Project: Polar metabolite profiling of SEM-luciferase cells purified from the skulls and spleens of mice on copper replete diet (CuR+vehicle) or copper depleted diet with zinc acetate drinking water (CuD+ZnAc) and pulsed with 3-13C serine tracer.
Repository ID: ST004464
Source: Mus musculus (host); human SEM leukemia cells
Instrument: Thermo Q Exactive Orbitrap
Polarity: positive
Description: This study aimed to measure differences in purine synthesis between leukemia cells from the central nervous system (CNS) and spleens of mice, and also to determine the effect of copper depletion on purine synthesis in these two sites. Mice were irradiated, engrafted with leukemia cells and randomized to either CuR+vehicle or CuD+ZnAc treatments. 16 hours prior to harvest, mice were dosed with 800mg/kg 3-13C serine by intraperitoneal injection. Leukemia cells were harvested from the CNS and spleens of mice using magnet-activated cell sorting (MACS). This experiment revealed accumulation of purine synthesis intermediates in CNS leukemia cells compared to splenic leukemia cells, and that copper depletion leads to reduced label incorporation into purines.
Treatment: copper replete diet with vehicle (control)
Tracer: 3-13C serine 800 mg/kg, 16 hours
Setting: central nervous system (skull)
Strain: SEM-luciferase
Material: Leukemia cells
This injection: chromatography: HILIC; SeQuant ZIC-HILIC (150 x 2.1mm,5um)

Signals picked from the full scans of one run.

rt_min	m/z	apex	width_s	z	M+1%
3.13	843.917	5.6e5	24	1	41
3.13	269.203	2.3e5	55	-	-
3.13	203.102	2.3e5	17	-	-
3.13	648.224	2.2e5	9	-	-
3.13	600.433	1.8e5	8	-	-
3.13	602.339	1.6e5	9	-	-
3.13	368.406	1.6e5	11	-	-
3.13	402.983	1.5e5	42	-	-
3.13	234.144	1.5e5	48	-	-
3.13	90.658	1.5e5	36	-	-
3.13	653.380	1.5e5	17	-	-
3.15	435.914	4.1e5	28	-	-
3.15	831.879	2.0e5	44	-	-
3.15	145.097	1.9e5	17	-	-
3.15	326.994	1.8e5	63	-	-
3.15	110.071	1.4e5	9	-	-
3.17	98.071	8.9e5	7	-	-
3.17	85.076	6.7e5	6	-	-
3.17	832.875	2.0e5	48	-	-
3.19	290.077	3.4e5	16	-	-
3.19	305.145	2.8e5	34	-	-
3.21	577.380	2.6e5	99	-	-
3.21	191.142	1.9e5	8	-	-
3.21	378.150	1.5e5	16	-	-
3.21	136.112	1.4e5	11	-	-
3.21	163.132	1.2e5	20	-	-
3.21	156.138	1.2e5	16	-	-
3.23	196.096	2.0e5	40	-	-
3.23	297.231	1.8e5	99	-	-
3.23	796.510	1.3e5	22	-	-
3.24	85.076	5.4e5	9	-	-
3.24	95.060	3.6e5	15	-	-
3.24	231.093	2.7e5	17	-	-
3.24	280.153	2.6e5	46	-	-
3.24	163.147	1.7e5	76	-	-
3.24	156.101	1.6e5	9	-	-
3.26	483.378	1.5e5	5	-	-
3.26	87.399	1.2e5	11	-	-
3.28	240.148	1.4e5	28	-	-
3.30	131.033	4.0e5	13	-	-
3.30	349.167	1.9e5	24	-	-
3.30	648.224	1.8e5	13	-	-
3.30	445.697	1.4e5	16	-	-
3.32	791.936	9.4e5	6	-	-
3.32	122.071	6.3e5	5	-	-
3.32	140.081	6.3e5	7	-	-
3.32	127.086	5.7e5	16	-	-
3.32	137.082	5.7e5	5	-	-
3.32	136.086	4.6e5	6	-	-
3.32	213.085	4.3e5	47	-	-
3.32	202.107	3.9e5	68	-	-
3.32	186.075	3.7e5	31	-	-
3.32	154.097	3.6e5	9	-	-
3.32	436.906	3.3e5	59	-	-
3.32	138.066	2.2e5	9	-	-
3.32	190.107	1.9e5	26	-	-
3.32	173.132	1.4e5	11	-	-
3.32	839.604	1.4e5	18	-	-
3.32	165.017	1.4e5	28	-	-
3.32	126.054	1.4e5	49	-	-
3.32	90.659	1.3e5	17	-	-
3.32	371.208	1.3e5	11	-	-
3.32	418.926	1.2e5	7	-	-
3.34	285.196	1.8e5	52	-	-
3.34	328.991	1.5e5	6	-	-
3.34	196.125	1.4e5	23	-	-
3.34	235.003	1.3e5	9	-	-
3.34	210.183	1.3e5	42	-	-
3.34	214.088	1.2e5	14	-	-
3.36	336.009	2.1e5	60	-	-
3.36	168.065	2.0e5	63	-	-
3.36	250.982	1.4e5	13	-	-
3.36	159.157	1.4e5	56	-	-
3.36	259.074	1.3e5	13	-	-
3.36	446.201	1.3e5	8	-	-
3.36	152.033	1.2e5	8	-	-
3.36	180.174	1.2e5	17	-	-
3.36	833.557	1.1e5	8	-	-
3.36	492.955	1.0e5	9	-	-
3.38	215.136	1.8e5	53	-	-
3.38	222.028	1.5e5	17	-	-
3.40	142.122	1.3e5	16	-	-
3.42	181.089	2.1e5	23	-	-
3.44	258.162	1.5e5	45	-	-
3.44	506.224	1.4e5	41	-	-
3.44	174.112	1.2e5	24	-	-
3.46	344.100	1.8e5	24	-	-
3.46	240.155	1.1e5	11	-	-
3.46	744.556	1.1e5	9	-	-
3.47	172.060	6.4e5	16	-	-
3.47	150.026	2.8e5	148	-	-
3.47	419.090	1.5e5	30	-	-
3.47	181.158	1.4e5	16	-	-
3.47	445.151	1.4e5	11	-	-
3.47	240.191	1.4e5	48	-	-
3.47	439.356	1.4e5	8	-	-
3.47	254.205	1.2e5	11	-	-
3.49	232.077	1.7e5	42	-	-
3.49	556.408	1.5e5	15	-	-
3.49	156.149	1.3e5	13	-	-
